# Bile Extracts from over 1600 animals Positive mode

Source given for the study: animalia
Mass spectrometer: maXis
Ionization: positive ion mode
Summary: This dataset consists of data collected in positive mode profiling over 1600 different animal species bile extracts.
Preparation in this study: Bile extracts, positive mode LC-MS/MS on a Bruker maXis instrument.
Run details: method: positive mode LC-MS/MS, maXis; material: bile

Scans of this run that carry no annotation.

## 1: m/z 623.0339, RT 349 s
289.9443 <6.5>
309.9542 <6.4>
331.9524 <10.1>
333.9533 <5.7>
351.9576 <8.7>
353.9563 <5.8>
393.9692 <24.7>
413.9779 <22.1>
415.9726 <14.4>
455.9889 <18.2>
457.9790 <6.3>
475.9940 <18.8>
477.9903 <39.1>
478.9948 <6.3>
540.0044 <100.0>
541.0170 <12.7>
558.0170 <37.1>
623.0309 <83.6>

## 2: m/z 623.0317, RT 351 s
289.9463 <7.3>
290.9252 <6.0>
331.9547 <13.8>
351.9625 <10.9>
353.9569 <8.5>
373.9614 <5.8>
393.9716 <28.3>
413.9730 <15.9>
415.9730 <15.5>
455.9861 <21.3>
475.9940 <27.3>
477.9877 <42.5>
539.9178 <7.1>
540.0042 <94.9>
541.0117 <14.4>
558.0193 <33.4>
559.0131 <5.6>
623.0327 <100.0>

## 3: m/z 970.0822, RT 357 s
104.1082 <5.8>
176.0745 <3.8>
204.0835 <3.6>
270.9919 <4.5>
349.0615 <100.0>
350.0580 <18.3>
351.0529 <5.7>
367.0764 <4.4>
591.8280 <3.7>
644.0149 <39.5>
645.0258 <6.5>
646.0045 <3.9>

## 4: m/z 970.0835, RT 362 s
104.1096 <5.0>
175.0361 <3.3>
348.9503 <5.9>
349.0568 <100.0>
350.0083 <3.4>
350.0629 <18.4>
351.0609 <6.9>
367.0658 <3.7>
448.8818 <3.4>
504.3436 <3.3>
544.3403 <3.5>
639.3458 <3.0>
644.0082 <31.6>
645.0154 <3.4>
739.4354 <4.0>

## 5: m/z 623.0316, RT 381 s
125.9925 <4.5>
289.9366 <7.6>
331.9577 <19.2>
351.9637 <8.0>
353.9594 <5.5>
373.9612 <6.2>
393.9700 <25.6>
413.9749 <14.8>
415.9680 <12.5>
455.9929 <21.4>
457.9770 <7.0>
475.9938 <18.9>
477.9873 <29.4>
478.9922 <6.3>
540.0075 <92.4>
541.0059 <8.3>
558.0183 <26.0>
623.0317 <100.0>

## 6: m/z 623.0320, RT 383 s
245.9391 <6.2>
289.9443 <6.7>
329.9668 <5.8>
331.9528 <17.5>
351.9636 <9.1>
393.9748 <21.8>
395.9579 <7.6>
413.9738 <16.9>
415.9692 <11.5>
455.9897 <17.4>
457.9773 <5.7>
475.9937 <29.6>
477.9859 <39.1>
540.0047 <100.0>
541.0123 <13.0>
557.9397 <6.4>
558.0084 <28.9>
623.0327 <93.1>

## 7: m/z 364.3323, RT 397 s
126.0712 <4.8>
139.0725 <9.1>
294.3150 <7.4>
322.3237 <2.7>
336.3272 <4.3>
364.3289 <100.0>

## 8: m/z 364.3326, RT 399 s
139.0757 <12.1>
152.0718 <5.7>
167.9917 <5.3>
184.0720 <6.5>
294.3064 <10.6>
364.3274 <100.0>

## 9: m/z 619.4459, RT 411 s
289.9421 <9.2>
331.9517 <11.6>
351.9633 <6.9>
353.9535 <8.5>
393.9710 <22.8>
395.9594 <7.0>
413.9594 <8.7>
413.9840 <9.6>
415.9681 <13.7>
455.9292 <5.2>
455.9904 <19.0>
457.9773 <8.7>
475.9971 <23.3>
477.9889 <38.7>
540.0027 <100.0>
540.9902 <5.0>
558.0248 <30.7>
619.4399 <20.7>

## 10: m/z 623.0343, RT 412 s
269.9380 <7.6>
309.9466 <6.3>
329.9615 <7.7>
331.9510 <11.8>
351.9624 <7.5>
391.9716 <5.4>
393.9688 <18.8>
395.9622 <6.3>
413.9738 <13.8>
415.9740 <16.8>
455.9845 <20.9>
457.9905 <9.2>
475.9905 <18.6>
477.9908 <37.3>
540.0022 <90.3>
540.9991 <9.6>
558.0208 <32.5>
623.0320 <100.0>

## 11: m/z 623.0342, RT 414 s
289.9381 <7.2>
291.9354 <6.7>
329.9496 <6.6>
331.9552 <8.1>
351.9550 <13.0>
353.9522 <7.8>
373.9680 <5.5>
393.9659 <13.3>
413.9731 <15.9>
415.9726 <15.5>
455.9818 <14.9>
475.9946 <15.3>
477.9908 <38.2>
540.0052 <81.8>
541.0142 <9.1>
558.0211 <24.1>
559.0308 <4.1>
623.0322 <100.0>

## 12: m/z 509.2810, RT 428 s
184.0730 <7.2>
373.2133 <20.3>
374.2145 <4.7>
381.3468 <8.8>
453.2061 <17.0>
454.2004 <8.1>
477.1465 <4.2>
509.2818 <100.0>

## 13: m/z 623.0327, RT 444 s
287.9450 <7.5>
289.9400 <13.4>
290.9255 <7.0>
329.9625 <7.0>
331.9526 <13.9>
351.9663 <7.4>
354.9440 <7.3>
393.9691 <27.2>
413.9767 <16.0>
415.9678 <17.6>
455.9911 <17.4>
475.9874 <19.4>
477.9883 <33.8>
478.9814 <6.8>
540.0043 <100.0>
541.0179 <15.0>
558.0168 <33.4>
623.0340 <72.1>

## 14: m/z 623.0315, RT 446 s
245.9378 <7.6>
269.9357 <6.4>
311.9450 <6.2>
329.9561 <7.2>
331.9525 <14.7>
351.9619 <17.2>
393.9717 <24.0>
413.9754 <16.0>
415.9736 <14.3>
455.9868 <19.3>
457.9788 <7.5>
475.9923 <20.3>
477.9910 <40.6>
478.9944 <7.8>
540.0042 <100.0>
541.0130 <17.8>
558.0140 <38.5>
623.0343 <76.0>

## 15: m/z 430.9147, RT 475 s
103.0580 <9.3>
107.0516 <4.8>
109.1038 <10.1>
120.0828 <100.0>
158.9657 <29.5>
166.0876 <49.4>
226.9482 <7.4>
268.3035 <4.8>
313.2624 <6.7>

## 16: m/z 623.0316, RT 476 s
331.9543 <12.5>
351.9593 <13.5>
373.9610 <8.6>
391.9784 <9.2>
393.9172 <8.2>
393.9712 <25.6>
395.9603 <8.6>
413.9728 <20.8>
415.9700 <13.1>
455.9848 <20.3>
457.9884 <6.8>
475.9930 <17.2>
477.9884 <34.4>
478.9818 <7.1>
540.0069 <100.0>
541.0051 <12.0>
558.0087 <27.4>
623.0292 <82.0>

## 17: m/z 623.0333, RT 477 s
245.9438 <8.1>
269.9384 <8.7>
289.9450 <8.5>
331.9562 <20.8>
351.9632 <11.2>
353.9547 <8.6>
393.9684 <29.0>
394.9628 <7.8>
413.9765 <16.7>
415.9734 <15.6>
455.9866 <19.0>
475.9875 <21.1>
477.9848 <47.4>
478.9784 <8.2>
539.9993 <75.2>
541.0132 <14.5>
558.0166 <36.3>
623.0286 <100.0>

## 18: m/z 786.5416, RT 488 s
184.0731 <100.0>
185.0786 <6.0>
200.9515 <3.9>
226.9533 <6.6>
310.9112 <3.8>
310.9366 <4.0>
312.9669 <7.6>
320.8700 <3.8>
378.9122 <8.1>
380.9487 <6.8>
446.8824 <3.8>
446.9147 <4.7>
486.2599 <12.1>
504.2657 <5.2>
651.3320 <5.8>
651.3740 <11.5>
652.4030 <5.7>
662.5141 <7.2>

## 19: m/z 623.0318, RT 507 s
200.9511 <9.1>
226.9516 <8.6>
289.9497 <7.8>
331.9555 <18.4>
351.9627 <11.2>
373.9608 <7.5>
393.9714 <28.6>
413.9043 <10.4>
413.9848 <12.5>
415.9657 <17.7>
455.9955 <15.7>
457.9889 <10.6>
475.9955 <14.1>
477.9927 <40.5>
540.0069 <75.4>
557.9712 <11.4>
558.0147 <30.9>
623.0330 <100.0>

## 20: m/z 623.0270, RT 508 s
186.9632 <10.0>
200.9543 <11.6>
226.9483 <9.9>
245.9417 <15.4>
289.9510 <21.5>
311.9290 <11.5>
331.9472 <17.7>
354.9426 <10.8>
393.9700 <22.3>
413.9798 <17.3>
415.9714 <26.3>
455.9890 <28.5>
475.9964 <20.8>
477.9910 <37.4>
540.0034 <100.0>
541.0057 <13.6>
558.0208 <45.8>
623.0349 <85.4>

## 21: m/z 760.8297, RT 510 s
149.9962 <5.3>
158.9614 <14.6>
174.9563 <7.4>
184.0749 <100.0>
185.0775 <8.5>
200.9562 <10.8>
216.9234 <18.8>
226.9485 <56.3>
227.9562 <5.6>
242.9468 <5.5>
286.9652 <5.4>
336.9279 <5.7>
352.8993 <11.4>
354.9686 <5.7>
362.8435 <5.9>
420.8795 <8.2>
420.9041 <6.9>
438.8856 <5.6>

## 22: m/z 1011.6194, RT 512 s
134.9342 <4.5>
158.9618 <12.3>
200.9534 <22.2>
226.9485 <25.0>
336.9007 <5.5>
336.9327 <4.9>
352.9137 <5.4>
394.8801 <7.0>
404.9163 <5.8>
420.8986 <4.9>
441.2560 <4.7>
472.8985 <4.8>
475.9604 <5.4>
556.8100 <4.5>
648.7344 <4.5>
808.5166 <4.9>
809.4539 <4.9>
1011.6104 <100.0>

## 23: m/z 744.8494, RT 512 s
158.9707 <6.6>
184.0720 <7.0>
200.8915 <10.6>
200.9523 <100.0>
216.9254 <7.0>
226.9395 <11.3>
227.9552 <5.6>
270.9590 <8.8>
309.9659 <5.1>
312.9959 <5.3>
336.8647 <5.0>
336.9282 <25.7>
357.1211 <5.5>
404.8268 <7.0>
409.3084 <7.4>
472.9164 <8.0>

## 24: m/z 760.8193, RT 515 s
148.0004 <5.2>
158.9410 <6.1>
158.9652 <23.6>
161.0411 <5.4>
184.0718 <100.0>
200.9515 <17.7>
216.8867 <6.0>
216.9214 <33.3>
218.9274 <6.9>
226.9500 <55.6>
286.0583 <5.0>
352.8742 <5.4>
352.9108 <12.2>
420.8850 <6.7>
422.9371 <9.0>
486.2535 <5.4>
488.8384 <4.9>
494.9801 <4.7>

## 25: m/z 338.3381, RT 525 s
95.0896 <48.3>
97.1031 <76.2>
98.0717 <46.3>
98.0967 <51.0>
102.0944 <78.9>
109.1007 <54.4>
111.0814 <71.4>
134.9885 <52.4>
139.1124 <100.0>
167.1451 <57.1>
170.1603 <66.7>
177.1644 <59.2>
184.8801 <84.4>
208.2043 <49.7>
283.2904 <45.6>
303.3108 <47.6>
338.3355 <53.1>

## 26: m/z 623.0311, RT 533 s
125.9929 <10.9>
158.9653 <26.4>
200.9567 <20.0>
216.9237 <25.2>
226.9563 <11.7>
292.9248 <14.7>
331.9400 <10.4>
351.9578 <10.6>
391.9716 <12.9>
393.9561 <19.5>
413.9768 <29.4>
415.9575 <11.3>
455.9744 <26.5>
475.9716 <16.9>
477.9906 <44.5>
540.0011 <100.0>
558.0201 <28.5>
623.0226 <67.5>

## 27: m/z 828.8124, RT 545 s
134.9961 <8.3>
158.9666 <9.9>
200.9550 <32.3>
216.8968 <7.5>
216.9230 <27.0>
218.9236 <11.2>
226.9091 <8.1>
226.9515 <100.0>
227.9522 <14.4>
269.9873 <9.0>
270.9724 <7.4>
294.9443 <11.3>
352.9019 <18.4>
353.9252 <11.7>
420.8707 <18.6>
420.9131 <10.3>
422.8660 <10.7>
514.8834 <8.4>

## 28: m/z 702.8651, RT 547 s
135.0006 <4.4>
158.9647 <29.2>
162.0614 <4.7>
192.9214 <3.6>
200.9523 <4.1>
216.9284 <8.0>
226.8915 <3.9>
226.9505 <100.0>
227.8880 <4.7>
227.9538 <8.4>
294.9366 <4.4>
302.9124 <4.3>
310.9270 <4.9>
362.9211 <11.5>
366.8838 <3.8>
430.8391 <4.6>
451.1886 <3.5>
532.8379 <3.7>

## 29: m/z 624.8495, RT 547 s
158.9649 <7.0>
216.9236 <8.9>
226.9481 <22.3>
393.9648 <3.7>
413.9822 <7.5>
455.9897 <5.3>
457.9826 <4.4>
476.0040 <5.0>
477.9758 <3.8>
478.0024 <6.5>
540.0032 <17.1>
540.9919 <3.7>
558.0141 <4.3>
622.0285 <100.0>
623.0272 <22.2>

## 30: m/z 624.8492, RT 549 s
158.9662 <14.6>
200.9548 <11.5>
216.9218 <14.4>
218.9270 <5.1>
226.9513 <29.1>
311.2930 <4.2>
393.9681 <7.0>
455.9921 <4.2>
475.9563 <4.1>
476.0014 <8.8>
477.9857 <6.5>
540.0024 <13.8>
541.0054 <5.6>
558.0092 <6.4>
621.8927 <4.6>
621.9251 <4.1>
622.0291 <100.0>
623.0257 <36.7>

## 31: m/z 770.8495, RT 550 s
130.9562 <3.2>
135.0032 <3.1>
158.9666 <20.3>
200.9507 <19.0>
216.9368 <7.2>
226.9006 <4.9>
226.9509 <100.0>
227.9521 <4.6>
294.9398 <6.8>
336.9242 <3.7>
362.9280 <13.0>
430.8517 <7.5>
430.9091 <8.0>

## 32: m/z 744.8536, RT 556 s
134.9988 <10.0>
158.9675 <19.6>
200.9515 <100.0>
216.9251 <19.6>
226.9438 <16.2>
243.9490 <7.0>
252.8770 <4.7>
268.9326 <8.9>
270.9753 <13.8>
294.9374 <5.4>
302.9393 <4.9>
310.9249 <4.7>
336.9237 <36.2>
337.9301 <15.5>
352.8376 <4.8>
404.9177 <13.3>
411.1030 <4.9>
472.7107 <5.2>

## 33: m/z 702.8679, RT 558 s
158.9657 <27.1>
176.0564 <3.4>
200.9537 <5.4>
216.9259 <3.2>
226.9516 <100.0>
228.9557 <4.5>
300.8988 <3.8>
362.9236 <14.8>
410.8422 <3.0>

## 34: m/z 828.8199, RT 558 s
135.0025 <7.6>
158.9649 <11.7>
200.9517 <16.0>
216.9243 <46.1>
218.9204 <11.7>
226.9536 <100.0>
284.9180 <9.6>
286.9680 <6.4>
294.9296 <12.7>
345.2191 <7.1>
352.8930 <21.8>
354.8840 <8.8>
362.9345 <6.6>
420.8828 <23.2>
422.8721 <7.2>
422.9431 <6.2>
430.9281 <8.6>
582.8862 <6.0>

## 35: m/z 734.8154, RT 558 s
158.9273 <5.6>
158.9656 <36.6>
200.9550 <53.0>
206.8894 <6.0>
216.9235 <7.4>
218.9059 <5.8>
226.8751 <6.6>
226.9515 <100.0>
258.9019 <5.6>
260.9153 <7.8>
268.9442 <8.1>
270.9825 <9.0>
294.9382 <6.9>
325.7466 <5.5>
326.9132 <5.8>
336.9100 <9.6>
362.9224 <7.2>
394.8637 <7.7>

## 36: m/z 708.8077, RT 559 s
135.0046 <7.8>
158.9622 <9.6>
162.0439 <7.0>
174.9573 <6.2>
200.9542 <100.0>
216.8836 <8.4>
216.9274 <11.0>
226.9599 <17.4>
232.9100 <6.2>
244.9835 <7.3>
310.9239 <5.1>
336.9222 <11.1>
368.8878 <5.0>
378.9239 <5.1>
439.0947 <4.8>
506.8747 <5.5>

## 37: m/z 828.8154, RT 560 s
158.9595 <10.6>
200.9507 <10.3>
216.9222 <69.3>
218.9209 <20.7>
226.9518 <100.0>
227.9563 <7.6>
284.9086 <6.5>
294.9398 <14.5>
336.9295 <12.4>
352.8974 <17.6>
362.9207 <16.5>
398.0756 <5.4>
420.8412 <8.6>
420.8800 <6.3>
420.9227 <6.7>
422.8860 <8.2>
430.8904 <5.9>
430.9174 <11.0>

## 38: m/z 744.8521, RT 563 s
134.0212 <4.3>
135.0032 <8.2>
158.9630 <15.3>
174.9617 <4.7>
200.9520 <100.0>
201.9603 <4.9>
206.8902 <4.9>
216.9245 <17.4>
226.9518 <28.8>
268.9434 <4.5>
270.9788 <11.3>
326.8990 <4.3>
336.9196 <47.4>
437.1797 <5.5>
464.2435 <4.8>
584.4114 <4.7>

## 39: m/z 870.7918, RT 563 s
158.9681 <21.5>
200.9121 <8.1>
200.9546 <31.7>
218.8868 <8.7>
218.9139 <7.5>
226.9513 <100.0>
242.9325 <7.4>
270.9684 <10.0>
294.9401 <12.1>
326.8921 <10.6>
336.9099 <15.5>
352.8911 <8.4>
362.9260 <36.7>
394.8896 <12.9>
395.9039 <7.6>
430.9129 <15.5>
472.9330 <9.1>
530.8364 <12.0>

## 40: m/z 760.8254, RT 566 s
158.9617 <21.1>
184.0703 <9.1>
200.9265 <6.7>
200.9530 <21.7>
216.9224 <64.5>
218.9292 <11.7>
226.9526 <100.0>
244.9764 <6.2>
294.9420 <5.5>
298.9760 <4.8>
336.9175 <4.7>
352.9017 <20.1>
354.9004 <6.8>
362.8765 <5.9>
362.9348 <8.3>
420.8696 <5.6>
420.9009 <9.0>
422.9393 <4.8>

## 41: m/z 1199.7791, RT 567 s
200.9583 <1.3>
216.9122 <1.3>
226.9451 <4.2>
227.9485 <1.2>
270.9703 <1.2>
294.9445 <2.6>
462.9731 <1.0>
540.9007 <1.7>
581.5248 <1.0>
607.7462 <1.0>
720.6733 <1.0>
760.8331 <1.6>
884.6757 <1.1>
921.5777 <1.3>
1195.6864 <1.0>
1197.6797 <4.8>
1197.7571 <14.3>
1199.7805 <100.0>

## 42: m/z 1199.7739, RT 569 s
219.1700 <0.9>
226.9499 <1.4>
448.9025 <0.8>
516.7255 <0.9>
518.8680 <0.8>
785.3906 <0.8>
921.6055 <0.8>
922.4004 <0.9>
1197.5289 <1.2>
1197.7629 <4.4>
1199.7755 <100.0>

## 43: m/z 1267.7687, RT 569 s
206.8994 <4.8>
1199.5981 <15.9>
1199.7681 <100.0>
1200.2054 <5.8>
1200.4446 <5.1>
1200.5955 <13.1>
1200.7076 <36.1>
1200.7805 <81.5>
1201.5916 <5.0>
1201.7957 <36.3>
1202.7847 <14.5>

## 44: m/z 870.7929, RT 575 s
158.9647 <30.6>
175.0314 <6.5>
200.9277 <11.8>
200.9526 <40.3>
216.9146 <9.9>
226.9509 <100.0>
268.9371 <7.7>
270.9801 <14.0>
294.9455 <18.4>
309.9778 <6.4>
326.8997 <11.6>
328.8993 <6.5>
336.9243 <17.7>
362.8500 <8.9>
362.9245 <27.2>
404.9185 <14.1>
430.9076 <18.0>
532.9069 <6.9>

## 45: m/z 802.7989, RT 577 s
135.0014 <7.2>
158.9628 <18.2>
184.0601 <6.4>
200.9548 <50.9>
216.9227 <9.2>
226.9182 <7.8>
226.9541 <100.0>
256.9096 <6.0>
270.9835 <6.4>
294.9330 <10.2>
326.9000 <6.1>
336.8889 <6.9>
336.9288 <12.5>
362.9215 <11.4>
394.8970 <10.6>
396.8717 <5.9>
396.9296 <7.5>
430.9131 <9.8>

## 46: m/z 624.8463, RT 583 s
158.9645 <24.7>
200.9504 <12.7>
216.8807 <5.8>
216.9245 <41.0>
218.9099 <6.2>
226.9518 <42.3>
289.9540 <4.8>
311.2949 <5.7>
336.9232 <7.2>
340.3517 <5.3>
393.9676 <7.1>
415.9799 <5.1>
477.9789 <7.0>
540.0166 <8.5>
557.9907 <4.8>
621.8778 <5.3>
622.0267 <100.0>
623.0339 <14.9>

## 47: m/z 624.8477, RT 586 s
148.9361 <6.9>
158.9663 <25.0>
200.9521 <11.9>
216.9223 <35.2>
218.9180 <8.3>
226.9543 <49.9>
227.9608 <7.8>
311.2870 <6.9>
331.9586 <9.5>
340.3574 <6.9>
393.9653 <7.7>
413.9828 <7.9>
455.9820 <6.3>
475.9965 <6.4>
477.9864 <7.4>
540.0105 <27.6>
622.0289 <100.0>
623.0203 <22.2>

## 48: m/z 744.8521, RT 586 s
134.9988 <12.7>
158.9640 <12.5>
200.9516 <100.0>
201.9626 <5.0>
216.9111 <6.9>
226.9520 <40.5>
254.9811 <4.4>
260.9365 <4.8>
268.9316 <4.2>
270.0171 <4.3>
270.9730 <19.3>
276.8814 <4.1>
336.9198 <39.3>
378.9006 <5.3>
404.9142 <15.2>
406.9323 <5.3>
472.9016 <6.3>
559.7374 <4.3>

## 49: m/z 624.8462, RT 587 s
135.0045 <7.3>
158.9657 <30.9>
200.9565 <18.2>
216.9222 <30.8>
218.9166 <7.0>
226.9516 <44.1>
311.2855 <4.8>
340.3559 <10.2>
414.9430 <5.3>
415.9723 <8.2>
475.9940 <7.7>
477.9904 <7.0>
539.9325 <4.4>
540.0049 <14.2>
557.9763 <5.0>
621.8774 <5.7>
622.0236 <100.0>
623.0303 <24.5>

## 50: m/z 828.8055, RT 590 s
158.9689 <17.6>
166.0987 <28.3>
216.9226 <26.8>
218.9260 <15.7>
226.9529 <100.0>
298.0200 <6.8>
336.9279 <8.9>
352.8996 <12.0>
354.8898 <13.5>
362.9259 <10.1>
420.8457 <10.5>
420.8829 <20.6>
421.8823 <6.0>
422.8777 <8.7>
430.9184 <10.4>
559.5087 <8.8>
560.4786 <6.0>
685.4275 <10.1>

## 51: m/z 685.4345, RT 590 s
685.4346 <100.0>

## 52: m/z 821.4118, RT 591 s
158.9669 <7.4>
200.9560 <3.7>
226.9494 <9.9>
685.4400 <100.0>
686.4388 <54.0>
687.4401 <12.8>
703.4435 <4.3>

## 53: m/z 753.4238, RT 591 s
216.9237 <7.9>
226.9474 <7.4>
685.4370 <100.0>
686.3100 <5.3>
686.4349 <40.0>
687.4403 <11.4>

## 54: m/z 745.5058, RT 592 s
134.9892 <4.9>
158.9650 <5.8>
198.8573 <3.6>
200.8982 <4.1>
200.9528 <100.0>
201.9540 <3.8>
202.9943 <6.3>
216.9228 <8.4>
226.9508 <21.8>
269.9997 <4.0>
270.9765 <14.0>
272.0272 <5.6>
336.8655 <5.4>
336.9133 <14.3>
685.4067 <9.6>
685.4435 <11.4>
686.4467 <12.5>
687.4474 <4.2>

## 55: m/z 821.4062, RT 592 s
158.9635 <9.8>
159.0804 <3.6>
174.9534 <3.5>
208.8914 <3.5>
216.9161 <15.7>
226.9506 <36.7>
311.9432 <3.5>
344.8654 <3.9>
352.9051 <4.8>
410.8713 <4.6>
410.9069 <3.6>
488.8636 <3.6>
685.4330 <100.0>
686.2891 <3.9>
686.3361 <9.5>
686.4418 <37.7>
687.3835 <6.7>
687.4406 <13.3>

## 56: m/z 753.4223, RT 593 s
158.9677 <21.9>
216.8921 <10.6>
216.9184 <32.3>
218.9251 <13.3>
226.9552 <42.5>
294.9366 <6.8>
343.2279 <7.0>
344.8735 <7.9>
412.8448 <8.5>
685.2158 <7.8>
685.3009 <10.1>
685.4340 <100.0>
686.2922 <8.4>
686.3509 <11.7>
686.4453 <58.5>
687.4280 <16.5>
709.3785 <10.1>
710.3260 <7.8>

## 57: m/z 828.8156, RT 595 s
158.9667 <19.7>
166.0922 <5.1>
167.0782 <6.0>
200.9543 <23.7>
216.9222 <50.8>
218.9164 <10.6>
226.9533 <100.0>
270.9750 <5.7>
284.9099 <11.0>
294.9458 <14.6>
336.9152 <10.4>
352.8929 <12.5>
354.8870 <6.2>
362.9239 <7.7>
420.8888 <18.2>
422.8805 <9.2>
554.9974 <5.8>
685.4321 <8.0>

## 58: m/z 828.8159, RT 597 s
135.0016 <5.9>
158.9660 <22.1>
176.0649 <4.6>
200.9490 <15.5>
216.9191 <26.7>
218.9154 <7.6>
226.9189 <17.3>
226.9518 <100.0>
228.9624 <4.6>
270.9721 <7.1>
294.9437 <12.9>
352.8612 <9.1>
352.8988 <31.2>
353.9001 <7.8>
362.8965 <5.1>
420.8827 <10.8>
422.8916 <12.0>
430.9157 <11.9>

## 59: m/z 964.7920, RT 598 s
158.9605 <8.4>
200.9539 <11.2>
216.9246 <33.9>
226.9522 <100.0>
227.9545 <5.8>
299.1736 <8.8>
336.9290 <6.7>
352.8847 <21.5>
362.9118 <17.6>
420.8788 <32.0>
422.8584 <5.9>
422.8938 <13.6>
430.9080 <14.6>
488.8833 <12.3>
556.8685 <15.1>
574.8213 <5.9>
634.8763 <6.3>
685.4399 <9.9>

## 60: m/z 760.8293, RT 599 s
101.0773 <3.9>
158.9658 <29.9>
184.0795 <4.9>
200.9529 <23.2>
216.9269 <62.2>
218.9218 <19.2>
226.9529 <100.0>
270.9759 <6.5>
294.9394 <7.0>
311.9326 <4.6>
336.9340 <8.1>
352.8948 <15.5>
353.9045 <4.8>
354.8760 <7.9>
362.9242 <8.9>
420.8886 <10.9>
430.9166 <4.0>
556.8745 <3.9>

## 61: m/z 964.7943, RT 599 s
158.9581 <20.3>
200.9527 <10.2>
216.9302 <19.8>
218.9255 <10.7>
226.9537 <100.0>
270.9860 <12.7>
294.9403 <9.1>
336.9286 <11.1>
352.8776 <11.0>
362.9278 <12.3>
420.8817 <29.2>
422.8777 <11.2>
422.9403 <10.9>
430.9116 <19.6>
488.8527 <11.5>
498.9067 <10.9>
556.8793 <10.8>
624.8397 <8.5>

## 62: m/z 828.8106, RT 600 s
135.0007 <4.2>
158.9653 <19.2>
200.9548 <17.4>
216.9267 <33.7>
218.9237 <14.0>
226.9523 <100.0>
227.9552 <8.0>
243.9259 <4.4>
270.9687 <4.2>
352.8507 <4.6>
352.8915 <15.4>
353.9084 <4.2>
354.8621 <4.5>
362.9270 <13.5>
420.8786 <16.2>
430.8958 <6.4>
488.8814 <4.8>
504.8602 <5.2>

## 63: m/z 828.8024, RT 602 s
158.9629 <11.8>
200.9518 <19.3>
216.9256 <49.7>
218.9244 <13.0>
226.9000 <13.3>
226.9541 <100.0>
227.9599 <8.7>
270.9835 <7.1>
286.9163 <6.5>
294.9404 <7.8>
336.9218 <7.3>
352.8909 <33.1>
354.8942 <6.9>
362.9283 <15.4>
420.8672 <12.6>
420.8869 <11.6>
422.8900 <7.4>
430.9044 <6.0>

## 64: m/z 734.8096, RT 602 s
158.9556 <29.3>
158.9718 <30.5>
175.9604 <5.5>
190.9171 <5.6>
200.9519 <37.8>
216.9022 <7.1>
216.9270 <9.9>
218.9220 <13.7>
226.8809 <8.2>
226.9527 <100.0>
227.9503 <6.0>
257.9014 <5.9>
258.9751 <5.6>
260.9462 <8.5>
326.9033 <5.5>
354.8843 <5.9>
362.9235 <10.8>
430.9149 <8.3>

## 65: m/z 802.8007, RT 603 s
135.0051 <7.3>
158.9398 <7.3>
158.9690 <12.0>
175.0277 <5.4>
190.9239 <4.5>
200.9538 <16.0>
216.9235 <13.5>
226.9525 <100.0>
227.9500 <6.0>
268.9662 <4.9>
270.9792 <5.6>
294.9415 <4.8>
311.0117 <4.9>
336.9261 <5.2>
362.9274 <19.8>
363.9256 <5.1>
394.8875 <4.3>
430.9058 <5.7>

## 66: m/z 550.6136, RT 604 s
158.9647 <83.7>
176.0693 <38.9>
216.9251 <56.3>
218.9197 <45.8>
220.9161 <44.2>
298.3424 <100.0>
347.9988 <38.9>

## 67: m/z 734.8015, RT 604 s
134.9959 <9.5>
158.9625 <34.3>
200.9413 <19.9>
200.9565 <22.7>
216.9226 <11.6>
226.8632 <7.1>
226.8968 <7.7>
226.9517 <100.0>
237.0191 <5.1>
257.9687 <5.0>
270.9564 <5.6>
270.9855 <8.8>
294.9108 <5.6>
294.9321 <7.2>
325.1774 <5.4>
362.8900 <5.9>
362.9180 <11.8>
462.8715 <5.6>

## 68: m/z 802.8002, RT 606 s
158.9633 <16.9>
200.9547 <26.2>
216.9246 <8.1>
226.9505 <100.0>
227.9577 <16.1>
270.9842 <19.6>
294.9469 <7.8>
296.9896 <6.0>
320.0539 <5.4>
324.8913 <5.1>
326.8914 <10.0>
329.2317 <5.1>
336.9177 <12.5>
362.9362 <13.9>
396.8711 <5.7>
404.9274 <5.1>
420.8783 <6.0>
430.9102 <12.3>

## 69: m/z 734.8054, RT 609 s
135.0033 <12.0>
158.9633 <30.1>
176.0675 <5.8>
183.0724 <4.7>
184.0702 <6.5>
200.9550 <32.4>
216.9228 <9.6>
218.9252 <8.2>
226.9503 <100.0>
243.9493 <4.9>
260.9447 <6.6>
270.9720 <11.6>
294.9352 <7.4>
324.9026 <5.4>
326.8735 <4.7>
336.9238 <6.6>
362.9205 <16.2>
430.9026 <7.9>

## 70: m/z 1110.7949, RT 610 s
158.9691 <7.4>
200.9508 <8.0>
226.9511 <100.0>
270.9776 <11.9>
294.9109 <7.4>
294.9442 <15.1>
336.9151 <6.7>
362.9216 <45.3>
430.8191 <7.3>
430.9128 <45.4>
431.9231 <6.9>
498.8864 <28.0>
566.8401 <7.8>
566.8842 <27.3>
634.8765 <15.2>
702.8602 <11.3>
770.8708 <8.5>
838.8295 <9.6>

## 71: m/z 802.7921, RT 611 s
135.0058 <11.9>
158.9580 <18.1>
192.9261 <5.9>
200.9489 <21.0>
216.9178 <5.2>
226.9510 <100.0>
227.9582 <4.6>
244.9828 <7.2>
264.2715 <4.6>
270.9719 <21.4>
294.9313 <12.7>
326.8997 <14.8>
336.9300 <9.3>
362.9189 <14.6>
396.9155 <5.6>
404.9095 <5.0>
472.8976 <4.7>
598.3519 <4.9>

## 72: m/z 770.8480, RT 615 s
158.9642 <19.4>
226.9508 <100.0>
227.9553 <6.8>
294.9359 <4.3>
362.8636 <4.2>
362.9202 <12.7>
430.9041 <5.1>

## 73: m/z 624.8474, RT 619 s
158.9655 <29.9>
200.9482 <18.8>
216.9233 <36.1>
218.9241 <20.2>
226.9548 <61.2>
227.9467 <5.4>
286.9159 <5.8>
331.9528 <5.2>
352.8966 <8.1>
455.9725 <5.9>
475.9957 <8.8>
540.0052 <11.8>
540.9990 <5.9>
558.0089 <7.9>
621.9094 <8.2>
622.0300 <100.0>
622.9863 <5.2>
623.0356 <15.8>

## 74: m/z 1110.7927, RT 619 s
158.9668 <10.9>
216.9184 <11.1>
226.9491 <100.0>
227.9542 <8.5>
243.9472 <9.9>
270.9833 <10.7>
294.9407 <18.4>
362.9248 <61.2>
404.9170 <11.1>
430.9102 <79.1>
498.8615 <14.0>
498.8998 <32.4>
566.8185 <8.1>
566.8939 <24.2>
634.8238 <9.2>
634.8954 <9.7>
702.8499 <20.2>
770.8514 <9.6>
